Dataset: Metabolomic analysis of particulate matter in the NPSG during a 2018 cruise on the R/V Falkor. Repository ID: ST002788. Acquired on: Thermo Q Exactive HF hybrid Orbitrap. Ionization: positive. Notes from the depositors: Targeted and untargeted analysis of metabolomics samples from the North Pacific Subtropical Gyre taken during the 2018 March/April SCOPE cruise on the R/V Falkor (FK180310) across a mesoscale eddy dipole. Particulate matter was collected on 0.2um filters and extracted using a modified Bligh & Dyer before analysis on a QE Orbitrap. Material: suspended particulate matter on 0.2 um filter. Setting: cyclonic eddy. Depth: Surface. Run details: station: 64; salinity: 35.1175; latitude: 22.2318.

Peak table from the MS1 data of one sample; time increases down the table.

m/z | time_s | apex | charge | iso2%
331.175 | 113 | 5.7e4 | - | -
84.056 | 113 | 4.6e4 | - | -
404.228 | 114 | 5.2e4 | - | -
102.128 | 114 | 3.9e4 | - | -
143.107 | 115 | 1.1e5 | - | -
264.181 | 115 | 7.4e4 | - | -
335.978 | 115 | 5.1e4 | - | -
259.154 | 115 | 4.8e4 | - | -
244.118 | 115 | 4.5e4 | - | -
212.165 | 116 | 2.1e5 | - | -
230.175 | 116 | 1.6e5 | - | -
258.134 | 116 | 1.1e5 | - | -
252.157 | 116 | 5.7e4 | - | -
265.105 | 116 | 4.1e4 | - | -
167.107 | 117 | 2.7e5 | - | -
149.931 | 117 | 1.9e5 | - | -
147.931 | 117 | 1.9e5 | - | -
185.117 | 117 | 1.7e5 | - | -
302.196 | 117 | 1.5e5 | - | -
261.132 | 117 | 1.2e5 | - | -
152.107 | 117 | 1.1e5 | - | -
85.065 | 117 | 8.8e4 | - | -
300.181 | 117 | 6.7e4 | - | -
279.890 | 117 | 5.9e4 | - | -
434.239 | 117 | 4.9e4 | - | -
271.190 | 118 | 5.3e4 | - | -
161.133 | 118 | 4.9e4 | - | -
149.082 | 119 | 4.6e4 | - | -
157.083 | 120 | 1.8e5 | - | -
117.103 | 120 | 1.1e5 | - | -
316.176 | 120 | 9.9e4 | - | -
117.091 | 120 | 8.9e4 | - | -
160.133 | 120 | 8.8e4 | - | -
173.117 | 120 | 6.9e4 | - | -
289.165 | 120 | 4.8e4 | - | -
367.173 | 120 | 4.7e4 | - | -
218.139 | 121 | 1.6e5 | - | -
152.128 | 121 | 1.4e5 | - | -
169.050 | 121 | 1.3e5 | - | -
192.102 | 121 | 7.9e4 | - | -
318.155 | 121 | 5.8e4 | - | -
165.091 | 122 | 2.8e5 | - | -
198.149 | 122 | 2.4e5 | - | -
199.097 | 122 | 2.4e5 | - | -
212.149 | 122 | 2.2e5 | - | -
93.070 | 122 | 2.0e5 | - | -
216.160 | 122 | 1.4e5 | - | -
301.126 | 122 | 1.3e5 | - | -
143.070 | 122 | 8.7e4 | - | -
203.092 | 122 | 7.7e4 | - | -
83.050 | 122 | 7.2e4 | - | -
247.138 | 122 | 6.8e4 | - | -
258.170 | 122 | 6.5e4 | - | -
228.131 | 122 | 6.4e4 | - | -
299.185 | 122 | 6.0e4 | - | -
339.179 | 122 | 5.6e4 | - | -
83.086 | 122 | 5.2e4 | - | -
87.056 | 122 | 5.1e4 | - | -
317.159 | 122 | 5.0e4 | - | -
84.056 | 122 | 5.0e4 | - | -
392.265 | 122 | 4.8e4 | - | -
236.149 | 122 | 4.7e4 | - | -
127.076 | 123 | 2.7e5 | - | -
119.086 | 123 | 2.0e5 | - | -
283.115 | 123 | 2.0e5 | - | -
210.160 | 123 | 1.8e5 | - | -
201.112 | 123 | 1.7e5 | - | -
264.144 | 123 | 1.5e5 | - | -
187.097 | 123 | 1.3e5 | - | -
241.107 | 123 | 1.2e5 | - | -
151.075 | 123 | 1.2e5 | - | -
227.176 | 123 | 1.1e5 | - | -
156.102 | 123 | 1.1e5 | - | -
242.139 | 123 | 1.1e5 | - | -
227.089 | 123 | 9.6e4 | - | -
214.144 | 123 | 9.3e4 | - | -
225.123 | 123 | 8.9e4 | - | -
245.139 | 123 | 8.9e4 | - | -
226.144 | 123 | 8.9e4 | - | -
207.102 | 123 | 8.8e4 | - | -
246.134 | 123 | 8.4e4 | - | -
315.142 | 123 | 8.4e4 | - | -
221.117 | 123 | 7.6e4 | - | -
158.118 | 123 | 5.9e4 | - | -
126.092 | 123 | 5.8e4 | - | -
284.149 | 123 | 5.6e4 | - | -
209.079 | 123 | 5.5e4 | - | -
257.101 | 123 | 5.3e4 | - | -
185.081 | 124 | 2.4e5 | - | -
151.087 | 124 | 1.5e5 | - | -
187.144 | 124 | 1.2e5 | - | -
121.065 | 124 | 1.2e5 | - | -
226.107 | 124 | 1.0e5 | - | -
272.149 | 124 | 8.7e4 | - | -
183.113 | 124 | 8.0e4 | - | -
232.118 | 124 | 7.8e4 | - | -
178.086 | 124 | 7.7e4 | - | -
269.100 | 124 | 6.7e4 | - | -
244.118 | 124 | 5.9e4 | - | -
157.170 | 124 | 5.0e4 | - | -
85.029 | 124 | 4.4e4 | - | -
212.128 | 125 | 1.9e5 | - | -
120.972 | 125 | 1.6e5 | - | -
228.123 | 125 | 1.1e5 | - | -
210.113 | 125 | 9.6e4 | - | -
198.113 | 125 | 5.4e4 | - | -
102.128 | 125 | 4.4e4 | - | -
125.082 | 126 | 1.8e5 | - | -
110.072 | 126 | 1.7e5 | - | -
171.065 | 126 | 1.6e5 | - | -
169.134 | 126 | 1.4e5 | - | -
247.167 | 126 | 1.3e5 | - | -
194.085 | 126 | 9.2e4 | - | -
218.103 | 126 | 7.3e4 | - | -
147.092 | 126 | 6.9e4 | - | -
191.029 | 126 | 5.5e4 | - | -
188.092 | 126 | 5.0e4 | - | -
128.107 | 126 | 5.0e4 | - | -
158.027 | 126 | 4.7e4 | - | -
434.275 | 126 | 4.5e4 | - | -
106.066 | 127 | 7.2e4 | - | -
111.067 | 127 | 4.5e4 | - | -
144.102 | 127 | 4.4e4 | - | -
119.090 | 127 | 4.4e4 | - | -
137.984 | 128 | 5.0e4 | - | -
89.060 | 129 | 8.1e4 | - | -
101.071 | 129 | 4.6e4 | - | -
90.056 | 129 | 4.0e4 | - | -
216.123 | 130 | 6.4e4 | - | -
84.045 | 130 | 4.5e4 | - | -
103.087 | 130 | 4.5e4 | - | -
60.064 | 130 | 4.3e4 | - | -
402.248 | 130 | 4.2e4 | - | -
200.092 | 130 | 4.2e4 | - | -
162.929 | 131 | 4.7e4 | - | -
182.082 | 131 | 4.7e4 | - | -
164.107 | 131 | 4.5e4 | - | -
234.077 | 132 | 1.5e5 | - | -
220.118 | 132 | 6.4e4 | - | -
271.190 | 132 | 4.8e4 | - | -
140.107 | 132 | 4.5e4 | - | -
124.041 | 133 | 1.3e5 | - | -
223.094 | 133 | 1.2e5 | - | -
147.080 | 133 | 7.4e4 | - | -
138.055 | 133 | 6.8e4 | - | -
206.139 | 133 | 6.4e4 | - | -
184.097 | 133 | 6.1e4 | - | -
169.069 | 133 | 5.3e4 | - | -
188.092 | 133 | 4.2e4 | - | -
221.154 | 133 | 4.0e4 | - | -
82.014 | 134 | 6.5e4 | - | -
106.905 | 134 | 6.2e4 | - | -
108.905 | 134 | 4.8e4 | - | -
122.105 | 137 | 6.1e4 | - | -
165.067 | 137 | 4.8e4 | - | -
182.118 | 138 | 2.5e5 | - | -
168.123 | 138 | 1.7e5 | - | -
357.099 | 138 | 9.0e4 | - | -
225.207 | 138 | 8.7e4 | - | -
214.107 | 138 | 6.2e4 | - | -
315.301 | 138 | 4.9e4 | - | -
268.154 | 138 | 3.9e4 | - | -
367.094 | 139 | 1.4e5 | - | -
200.128 | 139 | 1.1e5 | - | -
282.170 | 139 | 4.9e4 | - | -
95.044 | 139 | 4.3e4 | - | -
416.227 | 139 | 4.2e4 | - | -
173.078 | 139 | 3.9e4 | - | -
298.097 | 140 | 8.3e4 | - | -
190.073 | 140 | 5.5e4 | - | -
486.840 | 140 | 5.1e4 | - | -
137.133 | 140 | 5.0e4 | - | -
552.811 | 140 | 4.1e4 | - | -
256.155 | 140 | 4.0e4 | - | -
116.119 | 143 | 9.7e4 | - | -
172.116 | 143 | 6.3e4 | - | -
297.050 | 143 | 6.2e4 | - | -
135.097 | 143 | 6.0e4 | - | -
251.985 | 143 | 5.6e4 | - | -
161.133 | 143 | 5.1e4 | - | -
339.180 | 143 | 5.1e4 | - | -
388.233 | 143 | 4.9e4 | - | -
79.022 | 144 | 1.7e5 | - | -
341.104 | 144 | 6.3e4 | - | -
235.133 | 144 | 4.7e4 | - | -
278.211 | 144 | 4.5e4 | - | -
314.185 | 145 | 7.3e4 | - | -
392.265 | 145 | 4.7e4 | - | -
388.196 | 147 | 3.8e4 | - | -
90.055 | 149 | 4.7e4 | - | -
118.123 | 149 | 4.3e4 | - | -
140.079 | 149 | 4.2e4 | - | -
244.191 | 150 | 4.4e4 | - | -
363.221 | 150 | 4.3e4 | - | -
464.883 | 151 | 4.2e4 | - | -
293.136 | 151 | 3.9e4 | - | -
96.045 | 152 | 8.1e4 | - | -
396.223 | 152 | 4.5e4 | - | -
281.174 | 153 | 4.5e4 | - | -
334.944 | 154 | 5.1e4 | - | -
381.231 | 154 | 4.6e4 | - | -
107.050 | 155 | 5.0e4 | - | -
264.181 | 156 | 6.0e4 | - | -
448.254 | 156 | 4.7e4 | - | -
292.212 | 156 | 4.2e4 | - | -
105.045 | 156 | 4.2e4 | - | -
158.027 | 156 | 3.9e4 | - | -
97.040 | 157 | 1.5e5 | - | -
168.096 | 157 | 1.1e5 | - | -
167.093 | 157 | 5.0e4 | - | -
335.978 | 158 | 4.7e4 | - | -
287.089 | 159 | 5.5e4 | - | -
212.136 | 160 | 4.7e4 | - | -
258.170 | 160 | 4.6e4 | - | -
97.102 | 160 | 4.0e4 | - | -
175.039 | 161 | 2.0e5 | - | -
284.149 | 161 | 5.0e4 | - | -
402.249 | 161 | 4.7e4 | - | -
232.191 | 161 | 4.6e4 | - | -
191.029 | 161 | 4.2e4 | - | -
244.118 | 161 | 3.6e4 | - | -
131.075 | 162 | 8.4e4 | - | -
198.113 | 162 | 4.5e4 | - | -
381.189 | 162 | 4.4e4 | - | -
123.048 | 162 | 4.1e4 | - | -
353.157 | 162 | 3.8e4 | - | -
142.123 | 163 | 9.0e4 | - | -
148.097 | 163 | 4.8e4 | - | -
319.195 | 163 | 4.6e4 | - | -
172.133 | 163 | 4.6e4 | - | -
385.221 | 163 | 4.5e4 | - | -
366.249 | 163 | 4.1e4 | - | -
90.056 | 163 | 4.0e4 | - | -
243.207 | 164 | 3.8e4 | - | -
244.191 | 166 | 4.8e4 | - | -
101.071 | 168 | 5.5e4 | - | -
396.223 | 168 | 4.9e4 | - | -
222.149 | 169 | 6.6e4 | - | -
157.170 | 169 | 4.9e4 | - | -
448.254 | 169 | 4.4e4 | - | -
416.228 | 169 | 3.9e4 | - | -
105.043 | 170 | 4.8e4 | - | -
358.222 | 170 | 4.7e4 | - | -
124.112 | 171 | 6.8e4 | - | -
402.248 | 171 | 6.0e4 | - | -
317.159 | 171 | 5.3e4 | - | -
422.275 | 171 | 4.9e4 | - | -
212.936 | 171 | 4.6e4 | - | -
295.115 | 171 | 4.2e4 | - | -
397.184 | 172 | 6.2e4 | - | -
336.326 | 172 | 6.0e4 | - | -
335.978 | 172 | 5.8e4 | - | -
83.086 | 172 | 5.0e4 | - | -
359.168 | 172 | 5.0e4 | - | -
198.113 | 174 | 4.6e4 | - | -
85.029 | 174 | 4.2e4 | - | -
188.128 | 175 | 2.7e5 | - | -
167.118 | 175 | 5.0e4 | - | -
427.231 | 175 | 4.7e4 | - | -
256.264 | 175 | 4.4e4 | - | -
252.109 | 176 | 2.3e5 | - | -
346.186 | 176 | 8.7e4 | - | -
87.056 | 176 | 8.7e4 | - | -
208.133 | 176 | 5.8e4 | - | -
137.133 | 176 | 5.7e4 | - | -
161.132 | 176 | 5.3e4 | - | -
84.056 | 176 | 5.2e4 | - | -
334.944 | 176 | 5.1e4 | - | -
432.259 | 176 | 5.1e4 | - | -
105.954 | 176 | 4.4e4 | - | -
244.118 | 176 | 3.9e4 | - | -
136.062 | 177 | 8.6e4 | - | -
232.191 | 177 | 5.2e4 | - | -
71.050 | 177 | 4.7e4 | - | -
121.966 | 178 | 5.2e4 | - | -
434.275 | 178 | 4.6e4 | - | -
381.189 | 179 | 6.0e4 | - | -
105.044 | 179 | 4.8e4 | - | -
128.071 | 180 | 9.7e4 | - | -
237.911 | 180 | 9.2e4 | - | -
243.159 | 180 | 6.0e4 | - | -
339.179 | 180 | 5.2e4 | - | -
434.239 | 180 | 5.2e4 | - | -
278.196 | 180 | 4.3e4 | - | -
103.956 | 181 | 1.0e5 | - | -
363.221 | 181 | 5.0e4 | - | -
251.985 | 181 | 5.0e4 | - | -
111.067 | 181 | 4.8e4 | - | -
256.155 | 181 | 4.7e4 | - | -
139.086 | 182 | 6.8e4 | - | -
344.206 | 182 | 5.8e4 | - | -
214.108 | 182 | 4.2e4 | - | -
137.107 | 183 | 4.7e4 | - | -
310.310 | 184 | 5.2e4 | - | -
223.169 | 184 | 4.1e4 | - | -
97.102 | 185 | 4.4e4 | - | -
167.118 | 186 | 5.1e4 | - | -
402.249 | 186 | 4.8e4 | - | -
392.265 | 186 | 3.9e4 | - | -
404.228 | 187 | 5.7e4 | - | -
309.168 | 187 | 5.5e4 | - | -
526.884 | 187 | 5.3e4 | - | -
432.259 | 187 | 4.7e4 | - | -
142.086 | 187 | 4.7e4 | - | -
249.154 | 188 | 1.6e5 | - | -
172.087 | 188 | 1.5e5 | - | -
93.045 | 188 | 1.0e5 | - | -
432.223 | 188 | 6.3e4 | - | -
113.071 | 188 | 6.3e4 | - | -
385.221 | 188 | 6.2e4 | - | -
368.228 | 188 | 5.5e4 | - | -
110.105 | 188 | 5.1e4 | - | -
232.127 | 188 | 5.0e4 | - | -
116.071 | 189 | 1.5e5 | - | -
125.079 | 189 | 7.1e4 | - | -
388.233 | 189 | 5.6e4 | - | -
149.060 | 189 | 5.1e4 | - | -
345.190 | 189 | 5.0e4 | - | -
235.132 | 191 | 5.6e4 | - | -
359.206 | 191 | 4.9e4 | - | -
149.082 | 191 | 4.8e4 | - | -
147.080 | 192 | 5.2e4 | - | -
140.107 | 192 | 5.0e4 | - | -
422.275 | 193 | 5.0e4 | - | -
396.223 | 193 | 4.7e4 | - | -
172.091 | 193 | 8.4e4 | - | -
154.080 | 193 | 7.1e4 | - | -
203.092 | 194 | 5.8e4 | - | -
292.212 | 194 | 5.1e4 | - | -
230.175 | 194 | 4.7e4 | - | -
434.275 | 194 | 4.7e4 | - | -
157.170 | 195 | 4.7e4 | - | -
214.065 | 196 | 1.6e5 | - | -
140.079 | 197 | 5.6e4 | - | -
427.231 | 197 | 5.1e4 | - | -
232.191 | 197 | 4.9e4 | - | -
84.056 | 197 | 4.8e4 | - | -
273.095 | 198 | 1.6e5 | - | -
383.153 | 198 | 1.2e5 | - | -
140.107 | 198 | 5.0e4 | - | -
158.027 | 198 | 4.7e4 | - | -
284.295 | 198 | 4.5e4 | - | -
257.101 | 198 | 4.5e4 | - | -
214.107 | 198 | 4.3e4 | - | -
194.067 | 199 | 6.6e4 | - | -
344.206 | 199 | 5.5e4 | - | -
142.086 | 199 | 5.0e4 | - | -
259.154 | 199 | 4.5e4 | - | -
161.005 | 200 | 8.5e4 | - | -
172.116 | 200 | 5.3e4 | - | -
422.275 | 201 | 4.8e4 | - | -
150.085 | 203 | 1.5e5 | - | -
103.087 | 203 | 3.9e4 | - | -
196.091 | 204 | 1.4e5 | - | -
184.097 | 204 | 5.3e4 | - | -
335.978 | 204 | 4.6e4 | - | -
415.194 | 204 | 4.4e4 | - | -
198.113 | 205 | 4.9e4 | - | -
334.944 | 205 | 3.8e4 | - | -
181.127 | 207 | 2.3e5 | - | -
137.107 | 207 | 4.7e4 | - | -
381.189 | 207 | 4.1e4 | - | -
362.181 | 208 | 1.0e5 | - | -
164.101 | 208 | 8.4e4 | - | -
184.920 | 209 | 4.0e4 | - | -
366.249 | 210 | 4.3e4 | - | -
154.094 | 210 | 3.9e4 | - | -
105.044 | 213 | 6.0e4 | - | -
188.092 | 213 | 4.8e4 | - | -
230.175 | 213 | 4.7e4 | - | -
358.222 | 213 | 4.3e4 | - | -
315.301 | 213 | 4.0e4 | - | -
273.089 | 214 | 7.3e4 | - | -
404.228 | 214 | 6.4e4 | - | -
310.186 | 214 | 5.5e4 | - | -
198.113 | 214 | 5.4e4 | - | -
128.107 | 214 | 5.2e4 | - | -
205.122 | 214 | 4.6e4 | - | -
218.102 | 215 | 5.2e4 | - | -
323.147 | 215 | 5.2e4 | - | -
381.189 | 215 | 4.7e4 | - | -
259.154 | 215 | 4.7e4 | - | -
85.029 | 215 | 4.2e4 | - | -
269.100 | 216 | 5.2e4 | - | -
279.158 | 216 | 4.5e4 | - | -
199.181 | 216 | 4.2e4 | - | -
359.168 | 217 | 5.3e4 | - | -
97.040 | 217 | 5.0e4 | - | -
158.027 | 218 | 5.7e4 | - | -
369.227 | 218 | 4.2e4 | - | -
380.901 | 218 | 4.8e4 | 3 | -
284.295 | 218 | 4.2e4 | - | -
83.086 | 220 | 5.3e4 | - | -
121.966 | 220 | 5.1e4 | - | -
244.118 | 221 | 4.7e4 | - | -
101.071 | 222 | 4.7e4 | - | -
115.087 | 223 | 8.7e4 | - | -
220.154 | 223 | 5.1e4 | - | -
212.136 | 223 | 4.9e4 | - | -
137.069 | 224 | 6.4e4 | - | -
